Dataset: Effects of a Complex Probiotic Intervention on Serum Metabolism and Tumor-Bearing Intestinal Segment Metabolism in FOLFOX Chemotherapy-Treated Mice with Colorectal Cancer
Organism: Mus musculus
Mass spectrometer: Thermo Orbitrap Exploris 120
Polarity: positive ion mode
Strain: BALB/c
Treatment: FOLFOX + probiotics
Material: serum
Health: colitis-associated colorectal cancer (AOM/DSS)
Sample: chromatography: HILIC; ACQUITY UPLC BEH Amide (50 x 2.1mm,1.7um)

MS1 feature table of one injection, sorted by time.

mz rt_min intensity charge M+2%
284.071 2.63 6.5e4 - -
118.065 2.63 5.6e4 - -
644.494 2.63 5.4e4 - -
144.102 2.64 5.7e5 - -
155.010 2.64 4.7e5 - -
214.948 2.64 1.7e5 - -
248.043 2.64 1.5e5 - -
255.119 2.64 8.7e4 - -
258.074 2.64 8.3e4 - -
458.347 2.64 7.7e4 - -
232.103 2.64 7.3e4 - -
324.052 2.64 6.9e4 - -
515.191 2.64 6.2e4 - -
229.086 2.64 6.1e4 - -
571.461 2.64 6.0e4 - -
536.166 2.64 5.4e4 - -
279.232 2.64 5.4e4 - -
624.236 2.64 5.0e4 - -
242.100 2.65 5.4e5 - -
222.183 2.65 3.6e5 - -
202.107 2.65 3.0e5 - -
167.048 2.65 2.4e5 - -
132.095 2.65 1.7e5 - -
233.088 2.65 9.1e4 - -
459.250 2.65 9.1e4 - -
331.203 2.65 8.9e4 - -
134.114 2.65 6.7e4 - -
148.133 2.65 6.6e4 - -
1056.297 2.65 6.5e4 - -
716.552 2.65 5.4e4 - -
476.277 2.65 4.9e4 - -
251.062 2.65 4.7e4 - -
673.529 2.65 4.5e4 - -
483.408 2.65 4.5e4 - -
244.221 2.66 1.6e6 1 -
230.242 2.66 1.4e6 1 -
104.111 2.66 1.3e6 - -
247.201 2.66 1.3e6 1 -
261.181 2.66 1.0e6 - -
216.054 2.66 7.9e5 - -
104.113 2.66 7.1e5 - -
282.177 2.66 1.9e5 - -
200.077 2.66 1.8e5 - -
104.094 2.66 1.8e5 - -
184.097 2.66 1.6e5 - -
236.162 2.66 1.6e5 - -
234.027 2.66 1.1e5 - -
319.197 2.66 8.8e4 - -
169.170 2.66 6.8e4 - -
280.055 2.66 6.0e4 - -
299.091 2.66 5.9e4 - -
483.250 2.66 4.6e4 - -
144.102 2.67 2.8e6 1 -
266.203 2.67 1.5e6 1 -
283.163 2.67 5.0e5 - -
209.092 2.67 4.7e5 1 -
338.150 2.67 2.8e5 1 -
149.125 2.67 1.9e5 - -
165.099 2.67 1.5e5 - -
202.155 2.67 1.5e5 - -
157.975 2.67 9.0e4 - -
234.127 2.67 8.3e4 - -
246.181 2.67 7.5e4 - -
182.058 2.67 7.0e4 - -
126.136 2.67 4.8e4 - -
247.176 2.68 3.9e5 - -
292.198 2.68 3.7e5 - -
307.122 2.68 1.7e5 - -
192.065 2.68 1.5e5 - -
337.187 2.68 1.2e5 - -
191.150 2.68 1.0e5 - -
166.051 2.68 9.1e4 - -
193.154 2.68 8.7e4 - -
174.160 2.68 7.4e4 - -
148.114 2.69 3.0e5 - -
244.177 2.69 2.5e5 - -
417.240 2.69 9.6e4 - -
104.081 2.69 9.2e4 - -
206.150 2.69 6.4e4 - -
126.022 2.69 6.1e4 - -
452.277 2.69 5.9e4 - -
183.062 2.71 1.4e6 - -
202.119 2.71 1.2e6 1 -
456.332 2.71 1.2e6 - -
176.139 2.71 7.5e5 - -
194.139 2.71 3.9e5 - -
104.992 2.71 8.5e4 - -
322.055 2.71 6.9e4 - -
178.086 2.72 1.3e6 1 -
165.051 2.72 8.9e5 - -
221.018 2.72 4.8e5 - -
199.101 2.72 3.4e5 - -
205.044 2.72 3.0e5 - -
124.024 2.72 2.1e5 - -
182.075 2.72 1.9e5 - -
279.134 2.72 1.7e5 - -
180.978 2.72 1.6e5 - -
116.107 2.72 1.0e5 - -
205.086 2.72 8.8e4 - -
393.240 2.72 8.8e4 - -
152.079 2.72 8.1e4 - -
141.139 2.72 7.4e4 - -
159.113 2.72 6.6e4 - -
304.044 2.72 6.1e4 - -
143.995 2.72 6.0e4 - -
280.162 2.72 5.8e4 - -
345.087 2.72 5.6e4 - -
293.079 2.72 5.0e4 - -
70.029 2.72 5.0e4 - -
155.129 2.72 4.9e4 - -
74.071 2.72 4.6e4 - -
133.105 2.73 2.9e6 1 -
130.086 2.73 2.5e6 1 12
108.056 2.73 6.4e5 - -
117.048 2.73 4.1e5 - -
260.074 2.73 4.0e5 - -
230.070 2.73 4.0e5 1 -
98.975 2.73 4.0e5 - -
191.082 2.73 2.0e5 - -
223.108 2.73 2.0e5 - -
223.084 2.73 1.9e5 - -
113.071 2.73 1.8e5 - -
237.098 2.73 1.7e5 - -
260.053 2.73 1.7e5 - -
214.092 2.73 1.6e5 - -
276.048 2.73 1.6e5 - -
342.170 2.73 1.5e5 - -
97.040 2.73 1.5e5 - -
288.180 2.73 1.2e5 - -
271.097 2.73 1.0e5 - -
301.143 2.73 1.0e5 - -
252.102 2.73 9.9e4 - -
252.052 2.73 8.6e4 - -
143.082 2.73 8.1e4 - -
435.251 2.73 7.1e4 - -
87.094 2.73 6.9e4 - -
80.049 2.73 6.9e4 - -
337.143 2.73 6.8e4 - -
236.074 2.73 6.5e4 - -
131.081 2.73 6.4e4 - -
243.053 2.73 6.3e4 - -
288.253 2.73 4.9e4 - -
140.002 2.74 2.5e6 1 -
199.001 2.74 3.7e5 - -
394.114 2.74 3.6e5 - -
125.071 2.74 2.9e5 - -
152.071 2.74 2.7e5 - -
274.165 2.74 1.6e5 - -
158.972 2.74 1.3e5 - -
116.986 2.74 1.2e5 - -
81.045 2.74 1.2e5 - -
186.112 2.74 1.1e5 - -
293.063 2.74 9.6e4 - -
433.032 2.74 9.0e4 - -
170.129 2.74 9.0e4 - -
228.010 2.74 8.8e4 - -
353.088 2.74 8.4e4 - -
172.097 2.74 7.1e4 - -
175.985 2.74 6.6e4 - -
150.112 2.75 2.1e6 1 -
181.028 2.75 1.1e6 1 -
158.012 2.75 7.4e5 - -
411.050 2.75 4.4e5 - -
427.024 2.75 3.4e5 - -
142.035 2.75 3.2e5 1 17
533.152 2.75 2.3e5 - -
97.076 2.75 2.2e5 - -
199.999 2.75 2.2e5 - -
200.997 2.75 1.5e5 - -
243.984 2.75 1.5e5 - -
212.074 2.75 1.3e5 - -
323.000 2.75 1.2e5 - -
184.046 2.75 1.1e5 - -
85.076 2.75 9.9e4 - -
449.006 2.75 9.8e4 - -
259.958 2.75 7.3e4 - -
169.076 2.75 6.0e4 - -
252.207 2.75 5.3e4 - -
276.181 2.77 2.1e6 - -
177.135 2.77 1.4e6 - -
89.071 2.77 5.3e5 - -
72.081 2.77 4.9e5 - -
274.274 2.77 3.1e5 1 -
231.134 2.77 2.0e5 - -
128.082 2.77 1.1e5 - -
183.088 2.77 6.7e4 - -
124.087 2.77 5.4e4 - -
173.071 2.78 8.6e5 1 -
190.097 2.78 5.5e5 - -
253.116 2.78 5.0e5 - -
416.250 2.78 4.0e5 - -
221.042 2.78 2.8e5 - -
349.073 2.78 2.8e5 - -
365.047 2.78 2.3e5 - -
86.060 2.78 1.8e5 - -
269.090 2.78 1.6e5 - -
517.174 2.78 1.5e5 - -
146.081 2.78 1.3e5 - -
191.105 2.78 1.2e5 - -
161.071 2.78 1.1e5 - -
249.037 2.78 1.1e5 - -
126.066 2.78 9.2e4 - -
350.112 2.78 6.3e4 - -
156.113 2.78 4.9e4 - -
180.049 2.79 2.1e6 1 -
220.108 2.79 1.9e6 1 -
196.023 2.79 1.6e6 1 7
233.063 2.79 9.0e5 - -
430.316 2.79 7.8e5 - -
239.100 2.79 7.5e5 - -
246.095 2.79 7.0e5 - -
197.103 2.79 6.9e5 - -
224.113 2.79 4.4e5 - -
70.065 2.79 3.7e5 - -
267.095 2.79 3.1e5 - -
85.029 2.79 2.9e5 - -
262.069 2.79 1.5e5 - -
477.213 2.79 1.5e5 - -
114.055 2.79 1.3e5 - -
145.076 2.79 9.8e4 - -
548.161 2.79 8.4e4 - -
559.117 2.79 8.2e4 - -
337.110 2.79 7.8e4 - -
376.101 2.79 6.8e4 - -
102.128 2.79 6.1e4 - -
185.071 2.79 5.6e4 - -
262.119 2.79 5.5e4 - -
176.011 2.80 3.2e6 - -
290.076 2.80 1.6e6 2 -
158.067 2.80 1.3e6 - -
582.121 2.80 1.1e6 1 -
462.077 2.80 5.9e5 - -
566.143 2.80 3.9e5 - -
116.047 2.80 3.6e5 - -
435.058 2.80 3.1e5 - -
244.079 2.80 3.0e5 - -
220.557 2.80 2.9e5 - -
278.574 2.80 2.8e5 - -
307.026 2.80 2.1e5 - -
112.087 2.80 2.0e5 - -
402.057 2.80 2.0e5 - -
302.064 2.80 1.7e5 - -
265.592 2.80 1.3e5 - -
264.145 2.80 1.3e5 - -
300.024 2.80 1.2e5 - -
115.061 2.80 1.1e5 - -
301.061 2.80 1.0e5 - -
307.062 2.80 9.8e4 - -
98.035 2.80 9.7e4 - -
245.065 2.80 8.5e4 - -
457.162 2.80 8.3e4 - -
292.127 2.80 8.1e4 - -
339.060 2.80 8.1e4 - -
487.034 2.80 7.9e4 - -
252.157 2.80 7.3e4 - -
224.089 2.80 6.5e4 - -
250.178 2.80 6.5e4 - -
306.030 2.80 6.0e4 - -
424.048 2.80 5.9e4 - -
245.112 2.80 5.5e4 - -
125.107 2.80 5.1e4 - -
279.039 2.81 1.3e6 1 -
383.116 2.81 1.1e6 1 -
282.013 2.81 8.6e5 - -
200.044 2.81 7.6e5 2 -
263.061 2.81 6.3e5 - -
323.040 2.81 5.3e5 - -
140.068 2.81 5.0e5 - -
266.036 2.81 2.5e5 - -
184.003 2.81 2.4e5 - -
158.996 2.81 1.9e5 - -
364.055 2.81 1.6e5 - -
399.080 2.81 1.5e5 - -
348.078 2.81 1.5e5 - -
151.039 2.81 1.2e5 - -
265.059 2.81 1.1e5 - -
315.087 2.81 8.9e4 - -
291.033 2.81 8.3e4 - -
160.987 2.81 8.1e4 - -
143.019 2.81 7.5e4 - -
261.077 2.81 6.8e4 - -
302.103 2.81 6.3e4 - -
113.082 2.81 5.7e4 - -
266.100 2.81 5.3e4 - -
363.090 2.82 4.8e5 1 -
212.114 2.82 3.8e5 - -
286.090 2.82 3.0e5 1 69
430.162 2.82 2.9e5 1 -
112.059 2.82 2.1e5 - -
459.102 2.82 2.0e5 - -
386.124 2.82 2.0e5 - -
291.070 2.82 1.6e5 - -
307.044 2.82 1.5e5 - -
140.118 2.82 9.4e4 - -
142.976 2.82 8.9e4 - -
309.042 2.82 8.1e4 - -
331.061 2.82 7.6e4 - -
177.007 2.82 6.6e4 - -
257.099 2.82 6.3e4 - -
187.048 2.82 5.9e4 - -
473.135 2.82 5.9e4 - -
210.074 2.82 5.9e4 - -
75.055 2.82 4.7e4 - -
549.803 2.84 2.4e6 2 -
259.115 2.84 1.5e6 - -
390.106 2.84 1.0e6 - -
278.076 2.84 8.0e5 - -
263.074 2.84 7.2e5 - -
359.125 2.84 6.2e5 1 -
275.089 2.84 4.9e5 - -
277.089 2.84 4.3e5 - -
111.017 2.84 3.6e5 - -
379.064 2.84 2.5e5 - -
294.050 2.84 2.5e5 - -
165.066 2.84 2.4e5 - -
117.102 2.84 2.2e5 - -
302.085 2.84 2.1e5 1 -
103.087 2.84 1.8e5 - -
318.059 2.84 1.6e5 - -
319.103 2.84 1.5e5 - -
116.082 2.84 1.4e5 - -
266.173 2.84 1.4e5 - -
330.098 2.84 1.2e5 - -
386.288 2.84 9.9e4 - -
289.072 2.84 8.8e4 - -
429.058 2.84 8.7e4 - -
413.084 2.84 8.3e4 - -
518.323 2.84 8.2e4 - -
265.116 2.84 7.8e4 - -
177.050 2.84 6.8e4 - -
137.107 2.84 6.5e4 - -
88.087 2.84 5.7e4 - -
378.101 2.84 5.6e4 - -
325.017 2.84 5.3e4 - -
149.071 2.84 4.6e4 - -
406.080 2.85 1.1e6 - -
127.098 2.85 7.9e5 - -
346.222 2.85 6.2e5 - -
102.055 2.85 1.8e5 - -
264.062 2.85 1.4e5 - -
279.048 2.85 1.4e5 - -
202.069 2.85 1.3e5 - -
198.124 2.85 9.0e4 - -
99.055 2.85 7.9e4 - -
133.032 2.86 2.4e6 1 5
148.097 2.86 1.8e6 - -
246.134 2.86 1.7e6 - -
239.100 2.86 1.6e6 - -
104.053 2.86 1.1e6 - -
255.074 2.86 5.7e5 - -
256.094 2.86 3.6e5 - -
102.037 2.86 2.8e5 - -
110.071 2.86 2.8e5 - -
112.062 2.86 2.0e5 - -
129.102 2.86 1.5e5 - -
163.050 2.86 1.1e5 - -
151.058 2.86 9.7e4 - -
191.139 2.86 7.3e4 - -
216.134 2.86 7.1e4 - -
221.092 2.87 1.2e6 1 -
156.077 2.87 8.1e5 - -
122.081 2.87 5.9e5 - -
114.066 2.87 5.4e5 - -
245.150 2.87 5.2e5 - -
217.118 2.87 4.2e5 - -
138.041 2.87 3.5e5 - -
144.982 2.87 2.8e5 - -
184.073 2.87 2.3e5 - -
234.087 2.87 2.3e5 - -
297.121 2.87 2.0e5 - -
144.066 2.87 1.8e5 - -
283.069 2.87 1.8e5 - -
525.101 2.87 1.7e5 - -
232.154 2.87 1.4e5 - -
916.057 2.87 9.3e4 - -
155.067 2.87 7.6e4 - -
773.077 2.88 3.0e6 1 30
876.110 2.88 2.6e6 1 36
523.048 2.88 2.2e6 1 16
108.011 2.88 1.9e6 - -
398.033 2.88 1.7e6 - -
163.978 2.88 1.3e6 - -
1018.152 2.88 1.2e6 - -
127.021 2.88 1.0e6 - -
539.020 2.88 8.5e5 1 22
89.035 2.88 8.3e5 - -
697.101 2.88 7.6e5 - -
768.121 2.88 7.3e5 1 -
648.063 2.88 6.8e5 1 26
688.588 2.88 6.6e5 - -
204.995 2.88 6.2e5 - -
707.563 2.88 5.2e5 1 -
585.555 2.88 5.0e5 2 -
496.340 2.88 5.0e5 1 -
718.556 2.88 4.8e5 1 -
127.019 2.88 4.4e5 - -
218.092 2.88 4.3e5 - -
645.055 2.88 4.2e5 1 -
593.540 2.88 4.1e5 2 -
656.047 2.88 3.9e5 2 -
